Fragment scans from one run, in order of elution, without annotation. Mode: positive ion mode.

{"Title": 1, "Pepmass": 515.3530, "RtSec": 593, "MZ": [515.354, 513.320, 513.229, 512.957, 512.337, 501.400, 498.364, 497.336, 484.344, 462.260, 459.277, 458.261, 457.252, 427.210, 379.302, 376.272, 363.253, 327.990, 321.215, 300.282, 294.244, 265.997, 235.095, 234.086, 203.125, 200.040, 164.118, 142.028, 92.083], "abundance": [999, 879, 18, 26, 34, 22, 28, 21, 22, 26, 45, 21, 40, 20, 22, 34, 26, 34, 21, 31, 20, 18, 43, 178, 24, 24, 18, 81, 29]}

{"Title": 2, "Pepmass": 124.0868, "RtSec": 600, "MZ": [124.087, 124.039, 123.965, 123.093], "abundance": [661, 999, 61, 135]}

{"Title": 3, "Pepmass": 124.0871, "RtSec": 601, "MZ": [124.087, 96.050], "abundance": [999, 71]}

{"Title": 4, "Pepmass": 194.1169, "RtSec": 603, "MZ": [194.115, 166.090, 152.970, 136.047, 135.045, 116.073, 89.061], "abundance": [999, 60, 65, 68, 380, 48, 43]}

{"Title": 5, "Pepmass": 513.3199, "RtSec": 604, "MZ": [513.322, 511.479, 511.339, 511.302, 511.263, 510.417, 510.362, 499.392, 486.320, 475.300, 467.375, 462.210, 457.260, 366.000, 365.322, 339.213, 319.298, 307.237, 301.213, 255.134, 249.111, 247.098, 245.030, 235.095, 234.087, 212.970, 199.088, 198.094, 197.080, 144.037, 142.025, 137.136, 123.073, 118.093, 117.067, 97.106], "abundance": [999, 41, 51, 43, 34, 25, 28, 27, 37, 35, 26, 28, 25, 25, 24, 27, 42, 26, 42, 28, 32, 28, 27, 51, 251, 32, 24, 30, 64, 40, 169, 32, 27, 30, 24, 27]}

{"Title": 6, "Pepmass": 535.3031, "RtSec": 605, "MZ": [535.304, 533.459, 533.366, 532.463, 532.395, 482.296, 458.327, 454.291, 451.269, 425.300, 416.707, 397.379, 391.277, 363.278, 359.203, 343.299, 340.223, 332.007, 283.263, 253.139, 225.102, 218.197, 217.149, 207.175, 189.161, 184.880, 182.069, 175.153, 173.133, 167.107, 147.077, 142.030, 121.895, 113.106, 81.078, 76.078], "abundance": [999, 42, 80, 26, 52, 31, 31, 31, 26, 28, 28, 52, 24, 26, 26, 24, 32, 28, 24, 36, 26, 52, 28, 41, 44, 28, 26, 26, 26, 31, 30, 128, 28, 29, 28, 28]}

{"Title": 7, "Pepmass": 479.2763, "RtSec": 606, "MZ": [479.278, 459.371, 443.395, 441.190, 425.382, 424.362, 423.364, 399.321, 395.284, 353.296, 343.301, 331.256, 261.223, 215.186, 194.130, 193.158, 191.107, 189.164, 187.145, 177.162, 173.129, 161.140, 159.120, 153.134, 149.129, 147.116, 139.113, 135.115, 133.100, 127.111, 125.132, 121.104, 119.087, 109.103, 107.087, 81.073], "abundance": [999, 76, 99, 62, 94, 67, 128, 68, 56, 70, 67, 154, 68, 65, 63, 72, 139, 110, 134, 86, 78, 70, 73, 63, 59, 67, 72, 147, 81, 73, 70, 59, 118, 54, 87, 65]}

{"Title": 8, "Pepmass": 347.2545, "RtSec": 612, "MZ": [347.252, 345.230, 330.170, 302.041, 290.154, 289.184, 263.072, 246.113, 215.054, 187.136, 179.179], "abundance": [999, 132, 35, 38, 27, 16, 40, 30, 18, 32, 35]}

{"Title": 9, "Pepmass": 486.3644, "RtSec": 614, "MZ": [486.361, 484.385, 483.377, 344.279, 303.224, 275.696, 170.079, 121.103, 98.997], "abundance": [479, 619, 999, 22, 25, 24, 26, 31, 24]}

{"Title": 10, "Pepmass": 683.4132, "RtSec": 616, "MZ": [683.418, 681.303, 680.447, 663.434, 645.433, 618.484, 611.355, 543.878, 529.416, 485.373, 466.377, 465.372, 448.363, 447.355, 376.211, 371.287, 369.210, 367.292, 343.300, 313.236, 295.015, 279.225, 259.043, 241.033, 228.177, 217.157, 204.089, 198.142, 191.102, 188.087, 187.081, 185.136, 178.156, 135.117, 132.098, 119.088], "abundance": [999, 49, 42, 32, 37, 35, 32, 33, 39, 49, 53, 339, 96, 176, 47, 33, 48, 62, 48, 39, 42, 34, 432, 56, 33, 33, 53, 34, 52, 37, 30, 32, 30, 53, 32, 41]}

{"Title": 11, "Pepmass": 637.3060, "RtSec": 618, "MZ": [637.303, 635.420, 634.484, 605.396, 596.041, 582.245, 581.244, 527.194, 526.175, 525.184, 501.399, 480.302, 469.114, 466.326, 465.486, 436.762, 395.088, 393.085, 392.921, 351.179, 337.022, 307.017, 296.111, 295.101, 278.704, 274.089, 259.165, 204.027, 170.080, 159.079, 156.970, 147.115, 139.084, 116.069, 106.065, 81.070], "abundance": [999, 52, 48, 21, 21, 125, 643, 54, 32, 280, 25, 21, 33, 29, 40, 22, 21, 147, 24, 32, 211, 22, 22, 41, 23, 21, 23, 21, 21, 25, 21, 116, 25, 27, 22, 20]}

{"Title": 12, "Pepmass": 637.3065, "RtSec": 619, "MZ": [637.305, 635.488, 635.451, 635.350, 634.491, 616.353, 583.261, 582.245, 581.242, 581.111, 539.575, 538.546, 526.194, 525.180, 499.397, 469.117, 400.211, 394.089, 393.089, 389.348, 356.307, 338.022, 337.021, 260.992, 239.047, 227.050, 215.129, 198.113, 163.013, 159.081, 151.019, 147.115, 137.059, 117.070, 101.071, 84.053], "abundance": [999, 32, 26, 28, 42, 19, 39, 200, 586, 37, 19, 32, 47, 247, 19, 30, 32, 52, 173, 28, 27, 44, 238, 34, 37, 41, 27, 20, 28, 30, 18, 75, 24, 32, 24, 19]}

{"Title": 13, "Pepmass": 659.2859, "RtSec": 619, "MZ": [659.286, 657.696, 657.533, 657.468, 657.345, 655.456, 639.305, 591.500, 583.243, 541.459, 521.317, 517.369, 499.391, 484.422, 470.397, 447.105, 426.372, 378.258, 363.220, 362.192, 347.763, 340.286, 339.284, 328.173, 306.835, 301.208, 297.154, 281.247, 276.267, 275.236, 261.015, 259.979, 243.203, 209.113, 137.095, 85.102], "abundance": [999, 22, 56, 52, 34, 24, 24, 26, 30, 30, 21, 21, 22, 26, 21, 24, 23, 20, 44, 21, 24, 24, 41, 24, 26, 21, 34, 27, 34, 40, 22, 33, 22, 21, 26, 23]}

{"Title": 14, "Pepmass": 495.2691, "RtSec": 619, "MZ": [495.272, 493.337, 493.266, 492.372, 481.441, 480.380, 478.401, 475.873, 475.359, 461.237, 450.389, 439.357, 416.342, 413.200, 394.309, 385.182, 379.292, 340.333, 328.154, 291.232, 288.915, 242.162, 228.969, 213.108, 210.147, 205.164, 195.205, 165.054, 155.010, 154.135, 145.090, 121.067, 111.116, 106.069, 89.061, 81.071], "abundance": [999, 218, 140, 98, 69, 91, 56, 64, 59, 64, 73, 81, 54, 56, 66, 56, 83, 100, 61, 59, 54, 71, 56, 69, 56, 83, 69, 61, 66, 61, 56, 88, 66, 83, 64, 59]}

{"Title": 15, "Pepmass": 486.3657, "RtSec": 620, "MZ": [486.363, 484.382, 483.380, 209.109], "abundance": [376, 563, 999, 22]}

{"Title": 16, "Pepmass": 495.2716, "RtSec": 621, "MZ": [495.272, 493.347, 493.284, 493.252, 492.361, 486.754, 478.420, 462.376, 461.395, 457.358, 430.423, 426.286, 423.944, 419.289, 403.155, 401.269, 383.154, 373.354, 347.712, 309.198, 293.293, 282.280, 278.102, 258.153, 255.128, 244.114, 239.182, 237.197, 198.252, 188.110, 175.149, 169.121, 153.122, 145.107, 140.067, 120.090], "abundance": [999, 138, 44, 49, 56, 33, 33, 34, 38, 58, 29, 29, 58, 39, 42, 29, 29, 34, 31, 36, 30, 44, 50, 33, 37, 29, 27, 52, 46, 31, 29, 32, 36, 31, 48, 27]}

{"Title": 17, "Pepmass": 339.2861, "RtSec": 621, "MZ": [339.284, 337.269, 337.223, 337.106, 336.817, 336.725, 331.217, 323.293, 314.210, 313.201, 303.223, 301.070, 297.237, 294.223, 265.074, 263.127, 263.085, 257.133, 240.063, 234.068, 233.016, 226.100, 224.139, 217.082, 159.012, 149.129, 141.126, 90.971], "abundance": [999, 895, 35, 84, 35, 39, 106, 34, 37, 67, 95, 34, 48, 63, 28, 30, 60, 21, 32, 34, 30, 39, 63, 73, 48, 43, 41, 37]}

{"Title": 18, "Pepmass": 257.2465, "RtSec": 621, "MZ": [257.245, 239.149, 236.149, 234.907, 224.173, 221.158, 217.091, 202.196, 194.954, 159.140, 153.126, 125.906, 117.090, 113.131, 107.079, 103.067, 83.091, 83.051], "abundance": [999, 32, 51, 45, 74, 51, 34, 51, 36, 47, 57, 49, 36, 55, 41, 64, 60, 45]}

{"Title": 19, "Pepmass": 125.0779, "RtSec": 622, "MZ": [125.079, 83.062, 80.051], "abundance": [999, 234, 156]}

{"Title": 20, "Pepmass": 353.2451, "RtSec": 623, "MZ": [353.250, 351.395, 351.286, 351.246, 350.727, 350.147, 331.311, 327.149, 326.326, 315.190, 313.290, 283.756, 263.234, 249.222, 189.006, 180.984, 173.058, 147.085, 137.131, 133.087, 123.115, 95.082, 90.058], "abundance": [999, 37, 621, 80, 83, 60, 109, 43, 92, 49, 83, 77, 63, 43, 40, 60, 43, 52, 74, 63, 74, 69, 77]}

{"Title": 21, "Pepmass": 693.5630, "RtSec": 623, "MZ": [693.564, 691.593, 691.494, 691.408, 690.496, 690.424, 677.064, 675.476, 674.496, 674.370, 673.508, 651.478, 647.776, 646.581, 562.985, 483.391, 467.282, 454.207, 453.221, 438.146, 437.332, 434.725, 428.356, 412.281, 379.282, 371.277, 369.206, 364.253, 351.241, 339.289, 317.209, 283.020, 271.132, 236.037, 191.144], "abundance": [999, 36, 41, 48, 48, 17, 19, 20, 22, 16, 20, 24, 22, 17, 24, 21, 19, 19, 23, 22, 22, 20, 16, 19, 41, 31, 28, 16, 18, 22, 16, 20, 16, 17, 18]}

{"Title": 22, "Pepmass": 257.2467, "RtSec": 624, "MZ": [257.250, 238.134, 219.198, 211.095, 181.075, 175.152, 167.024, 157.119, 155.983, 145.122, 135.117, 131.104, 117.088, 103.075, 89.060, 85.102, 83.087], "abundance": [999, 107, 85, 85, 97, 67, 73, 82, 88, 64, 82, 64, 64, 131, 128, 180, 94]}

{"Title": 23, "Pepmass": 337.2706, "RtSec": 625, "MZ": [337.273, 335.214, 335.149, 334.065, 333.125, 331.214, 326.194, 319.182, 317.301, 303.230, 299.312, 295.174, 294.233, 290.266, 289.265, 285.229, 281.102, 257.246, 255.122, 245.915, 175.984, 162.043, 119.083, 97.100], "abundance": [999, 69, 85, 65, 61, 265, 81, 100, 58, 108, 77, 85, 115, 85, 104, 46, 127, 77, 88, 65, 77, 73, 111, 119]}

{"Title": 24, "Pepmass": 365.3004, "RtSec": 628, "MZ": [365.300, 363.292, 363.245, 363.202, 350.170, 335.152, 309.095, 302.685, 281.128, 277.968, 276.026, 255.088, 249.143, 235.060, 223.022, 203.023, 199.135, 188.994, 174.994, 171.141, 162.905, 156.989, 133.098, 90.976], "abundance": [999, 336, 54, 81, 46, 44, 31, 74, 44, 41, 31, 48, 41, 44, 33, 70, 50, 48, 35, 39, 44, 39, 48, 55]}

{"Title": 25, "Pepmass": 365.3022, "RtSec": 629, "MZ": [365.300, 363.290, 363.246, 356.224, 355.206, 335.246, 319.307, 319.268, 302.816, 267.139, 252.132, 239.046, 237.040, 236.081, 187.024, 167.034, 149.100, 90.973], "abundance": [727, 999, 46, 60, 87, 60, 90, 38, 49, 49, 63, 65, 57, 57, 68, 49, 41, 71]}

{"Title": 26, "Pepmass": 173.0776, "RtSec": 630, "MZ": [173.075, 163.970, 145.064, 130.060, 130.035, 125.964, 111.118], "abundance": [999, 67, 100, 94, 97, 57, 154]}

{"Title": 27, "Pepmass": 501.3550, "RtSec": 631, "MZ": [501.354, 499.375, 499.339, 499.262, 498.325, 484.351, 483.349, 481.314, 473.208, 469.314, 468.366, 467.311, 465.305, 457.363, 457.320, 440.334, 439.353, 421.224, 401.297, 385.731, 381.299, 337.205, 322.254, 299.212, 298.143, 219.058, 215.058, 198.965, 189.076, 173.089, 142.936, 140.071, 137.134, 133.087, 127.037, 123.963], "abundance": [999, 796, 337, 101, 138, 261, 760, 94, 87, 87, 94, 87, 138, 333, 123, 170, 90, 94, 90, 185, 105, 87, 87, 116, 83, 152, 119, 83, 94, 105, 94, 478, 109, 105, 112, 90]}

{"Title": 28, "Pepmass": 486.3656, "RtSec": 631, "MZ": [486.364, 484.383, 483.378, 483.297, 482.452, 429.365, 394.313, 327.294, 313.253, 313.200, 231.084, 219.062, 210.122, 206.144, 165.096], "abundance": [496, 604, 999, 42, 24, 30, 22, 21, 23, 20, 21, 26, 23, 22, 24]}

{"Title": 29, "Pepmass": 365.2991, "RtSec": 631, "MZ": [365.304, 363.291, 362.807, 361.159, 354.763, 331.372, 318.253, 297.159, 282.868, 257.246, 205.015, 193.119, 182.057, 179.066, 174.044, 140.983], "abundance": [999, 986, 47, 60, 124, 85, 94, 51, 102, 102, 158, 94, 141, 94, 141, 90]}

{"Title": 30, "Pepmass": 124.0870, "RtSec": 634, "MZ": [124.087, 83.064], "abundance": [999, 38]}

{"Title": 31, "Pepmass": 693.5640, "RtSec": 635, "MZ": [693.564, 691.502, 691.411, 691.380, 690.544, 690.494, 690.427, 690.314, 674.504, 673.497, 672.444, 654.385, 573.319, 563.305, 534.594, 516.354, 505.409, 409.261, 395.202, 383.977, 382.311, 366.308, 365.297, 363.294, 358.213, 353.265, 351.286, 277.235, 273.072, 271.213, 219.220, 200.098, 169.054, 158.016, 137.131, 91.058], "abundance": [999, 205, 38, 43, 35, 71, 36, 28, 35, 28, 28, 26, 27, 23, 33, 29, 25, 27, 29, 26, 33, 44, 104, 91, 24, 59, 113, 34, 24, 22, 27, 25, 25, 29, 26, 22]}

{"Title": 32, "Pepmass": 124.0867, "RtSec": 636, "MZ": [124.085, 107.058, 83.062], "abundance": [999, 93, 52]}

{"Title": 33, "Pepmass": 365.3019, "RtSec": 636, "MZ": [365.298, 363.288, 363.210, 357.230, 348.141, 341.215, 340.223, 339.213, 322.194, 321.227, 308.143, 285.934, 279.115, 243.089, 195.097, 147.120, 133.092, 113.057], "abundance": [904, 999, 60, 37, 48, 48, 35, 68, 66, 46, 43, 48, 29, 43, 35, 54, 60, 33]}

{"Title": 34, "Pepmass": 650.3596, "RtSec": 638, "MZ": [650.362, 648.455, 578.339, 570.345, 569.852, 569.331, 511.530, 511.501, 511.404, 510.493, 510.033, 468.802, 468.700, 468.298, 467.786, 432.188, 399.083, 371.218, 369.311, 367.136, 366.122, 317.206, 301.203, 291.161, 282.272, 280.228, 279.044, 264.257, 210.131, 204.084, 201.150, 186.073, 150.058, 137.003, 126.056, 99.075], "abundance": [999, 52, 122, 47, 101, 62, 52, 51, 40, 97, 44, 181, 40, 70, 86, 37, 45, 36, 53, 36, 43, 49, 47, 49, 49, 39, 78, 37, 60, 88, 52, 96, 49, 37, 48, 44]}

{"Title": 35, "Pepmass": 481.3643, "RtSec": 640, "MZ": [481.365, 479.349, 461.335, 460.376, 441.314, 435.261, 393.314, 355.751, 313.252, 273.177, 267.154, 207.100, 191.104, 131.082, 109.068, 81.074], "abundance": [999, 67, 6, 5, 6, 5, 8, 5, 6, 5, 6, 10, 104, 5, 5, 5]}

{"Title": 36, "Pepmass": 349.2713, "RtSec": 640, "MZ": [349.270, 347.176, 333.280, 271.157, 259.244, 225.061, 219.139, 207.178, 155.022], "abundance": [999, 30, 27, 57, 20, 22, 17, 23, 43]}

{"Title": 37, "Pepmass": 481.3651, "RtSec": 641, "MZ": [481.365, 479.772, 479.352, 475.830, 469.813, 465.347, 462.382, 460.373, 449.090, 445.308, 443.394, 434.116, 428.236, 425.364, 409.308, 393.329, 328.243, 327.228, 323.238, 313.261, 273.181, 270.310, 267.265, 253.168, 219.062, 215.175, 207.093, 203.064, 193.119, 191.102, 173.140, 153.075, 137.132, 124.042, 122.046, 85.066], "abundance": [999, 8, 72, 17, 9, 7, 7, 10, 11, 9, 9, 12, 18, 9, 9, 18, 8, 9, 7, 17, 13, 7, 10, 10, 7, 8, 8, 12, 10, 112, 10, 10, 8, 7, 8, 7]}

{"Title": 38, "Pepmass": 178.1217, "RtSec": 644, "MZ": [178.124, 160.965, 153.940], "abundance": [999, 54, 54]}

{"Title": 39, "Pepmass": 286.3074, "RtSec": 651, "MZ": [286.309, 284.288, 283.783, 279.912, 269.099, 268.298, 263.880, 262.896, 262.305, 260.174, 249.114, 244.266, 239.116, 228.893, 226.089, 218.918, 216.914, 210.011, 133.109, 126.123], "abundance": [999, 62, 49, 68, 55, 88, 81, 55, 59, 68, 140, 78, 78, 46, 62, 68, 72, 59, 114, 62]}

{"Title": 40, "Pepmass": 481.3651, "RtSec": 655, "MZ": [481.365, 479.346, 479.160, 478.332, 466.388, 466.232, 461.367, 444.211, 443.377, 441.297, 439.338, 431.341, 426.213, 387.269, 385.242, 359.261, 356.170, 343.202, 341.211, 337.245, 327.078, 303.233, 297.227, 290.111, 245.224, 228.046, 211.024, 207.098, 187.151, 185.130, 179.067, 160.057, 152.069, 151.058, 121.040, 97.063], "abundance": [999, 60, 22, 29, 21, 37, 22, 27, 44, 23, 65, 38, 28, 23, 20, 37, 16, 22, 23, 49, 21, 28, 16, 17, 26, 25, 29, 21, 26, 29, 29, 32, 29, 34, 33, 42]}

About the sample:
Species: Mus musculus
MS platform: maXis
Run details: antibiotics: none; extract: ethanol-water (9:1); method: reverse phase C18, ESI positive, maXis Impact HD; material: feces; time: 6 months; genotype: Iga knockout; treatment: high-fat diet; strain: C57Bl/6; health: T1d, NASH driven HCC, no IgA
Data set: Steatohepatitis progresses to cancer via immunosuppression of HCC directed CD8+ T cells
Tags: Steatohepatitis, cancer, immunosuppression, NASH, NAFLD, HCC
